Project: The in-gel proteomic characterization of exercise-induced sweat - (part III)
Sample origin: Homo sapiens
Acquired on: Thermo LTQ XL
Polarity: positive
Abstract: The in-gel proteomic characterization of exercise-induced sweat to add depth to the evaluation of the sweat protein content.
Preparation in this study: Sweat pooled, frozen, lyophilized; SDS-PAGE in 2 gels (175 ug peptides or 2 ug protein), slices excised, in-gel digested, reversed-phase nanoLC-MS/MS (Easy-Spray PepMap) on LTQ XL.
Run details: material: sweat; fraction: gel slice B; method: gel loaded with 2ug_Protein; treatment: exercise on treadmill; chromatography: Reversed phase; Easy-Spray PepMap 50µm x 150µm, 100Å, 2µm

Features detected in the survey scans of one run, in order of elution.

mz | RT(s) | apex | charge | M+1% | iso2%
483.933 | 1178 | 3.5e3 | - | - | -
874.441 | 1184 | 1.9e3 | - | - | -
443.140 | 1184 | 1.5e3 | - | - | -
606.606 | 1195 | 9.2e3 | 3 | 97 | -
909.905 | 1195 | 5.1e3 | - | - | -
419.995 | 1203 | 2.0e3 | - | - | -
660.298 | 1203 | 1.9e3 | - | - | -
387.952 | 1203 | 1.7e3 | - | - | -
374.079 | 1203 | 1.4e3 | - | - | -
680.361 | 1219 | 1.5e3 | - | - | -
357.049 | 1219 | 1.2e3 | - | - | -
611.278 | 1226 | 3.8e3 | - | - | -
881.444 | 1226 | 2.7e3 | - | - | -
368.903 | 1226 | 1.4e3 | - | - | -
533.264 | 1233 | 2.9e3 | 2 | 59 | -
747.308 | 1233 | 2.5e3 | - | - | -
399.347 | 1233 | 2.0e3 | - | - | -
529.596 | 1239 | 8.3e3 | 3 | 79 | -
611.309 | 1239 | 5.6e3 | 2 | 59 | -
687.288 | 1239 | 2.6e3 | - | - | -
579.121 | 1239 | 2.6e3 | - | - | -
420.992 | 1247 | 1.2e3 | - | - | -
531.093 | 1255 | 2.0e3 | - | - | -
708.975 | 1263 | 3.0e3 | - | - | -
689.328 | 1263 | 2.8e3 | - | - | -
749.791 | 1263 | 1.5e3 | - | - | -
600.773 | 1271 | 4.2e3 | 2 | 55 | -
461.001 | 1271 | 3.8e3 | - | - | -
616.962 | 1271 | 2.8e3 | - | - | -
370.882 | 1271 | 2.0e3 | - | - | -
748.312 | 1271 | 1.4e3 | - | - | -
845.447 | 1279 | 1.8e4 | - | - | -
590.325 | 1279 | 1.4e4 | - | - | -
379.711 | 1279 | 1.4e4 | 2 | 27 | -
423.227 | 1279 | 8.7e3 | - | - | -
534.277 | 1279 | 8.5e3 | - | - | -
542.258 | 1279 | 6.8e3 | 2 | 47 | -
489.277 | 1279 | 5.9e3 | - | - | -
535.264 | 1279 | 3.8e3 | - | - | -
496.961 | 1279 | 2.0e3 | - | - | -
518.942 | 1279 | 1.3e3 | - | - | -
1045.564 | 1287 | 1.1e4 | - | - | -
658.997 | 1287 | 7.8e3 | 3 | 65 | -
545.769 | 1287 | 4.5e3 | - | - | -
736.406 | 1287 | 2.8e3 | - | - | -
517.261 | 1287 | 2.8e3 | - | - | -
414.222 | 1287 | 2.8e3 | - | - | -
579.016 | 1287 | 2.2e3 | - | - | -
484.067 | 1295 | 1.1e4 | 1 | 15 | -
488.980 | 1295 | 3.3e3 | - | - | -
462.085 | 1295 | 3.1e3 | - | - | -
724.939 | 1295 | 1.5e3 | - | - | -
489.954 | 1295 | 1.4e3 | - | - | -
394.347 | 1295 | 1.2e3 | - | - | -
422.063 | 1303 | 3.6e3 | - | - | -
469.976 | 1303 | 3.1e3 | - | - | -
520.235 | 1303 | 2.0e3 | - | - | -
474.978 | 1310 | 9.4e3 | - | - | -
572.998 | 1310 | 8.3e3 | - | - | -
466.998 | 1310 | 6.7e3 | - | - | -
457.056 | 1310 | 3.1e3 | - | - | -
459.035 | 1310 | 3.0e3 | - | - | -
772.437 | 1310 | 2.8e3 | - | - | -
630.957 | 1310 | 1.3e3 | - | - | -
708.139 | 1318 | 4.6e3 | - | - | -
494.982 | 1318 | 2.6e3 | - | - | -
574.994 | 1318 | 1.9e3 | - | - | -
652.145 | 1318 | 1.7e3 | - | - | -
791.128 | 1318 | 1.6e3 | - | - | -
464.976 | 1318 | 1.6e3 | - | - | -
447.099 | 1318 | 1.6e3 | - | - | -
506.049 | 1318 | 1.2e3 | - | - | -
465.023 | 1326 | 1.1e4 | 1 | 19 | 25
487.004 | 1326 | 6.7e3 | - | - | -
777.679 | 1326 | 4.1e3 | - | - | -
496.978 | 1326 | 1.5e3 | - | - | -
467.971 | 1326 | 1.4e3 | - | - | -
359.063 | 1326 | 1.1e3 | - | - | -
445.017 | 1334 | 1.9e4 | - | - | -
459.005 | 1334 | 1.7e4 | 1 | 13 | -
383.007 | 1334 | 6.0e3 | - | - | -
423.054 | 1334 | 5.8e3 | - | - | -
686.157 | 1334 | 5.4e3 | - | - | -
393.297 | 1334 | 3.4e3 | - | - | -
447.012 | 1334 | 3.3e3 | - | - | -
729.332 | 1334 | 3.0e3 | - | - | -
594.981 | 1334 | 2.7e3 | - | - | -
508.986 | 1334 | 2.6e3 | - | - | -
476.974 | 1334 | 2.4e3 | - | - | -
473.090 | 1334 | 2.3e3 | - | - | -
495.952 | 1334 | 2.2e3 | - | - | -
500.031 | 1334 | 2.0e3 | - | - | -
813.109 | 1334 | 2.0e3 | - | - | -
485.982 | 1334 | 1.9e3 | - | - | -
512.197 | 1334 | 1.9e3 | - | - | -
447.031 | 1334 | 1.7e3 | - | - | -
578.952 | 1334 | 1.6e3 | - | - | -
473.970 | 1342 | 3.5e3 | - | - | -
403.048 | 1342 | 1.8e3 | - | - | -
516.963 | 1342 | 1.6e3 | - | - | -
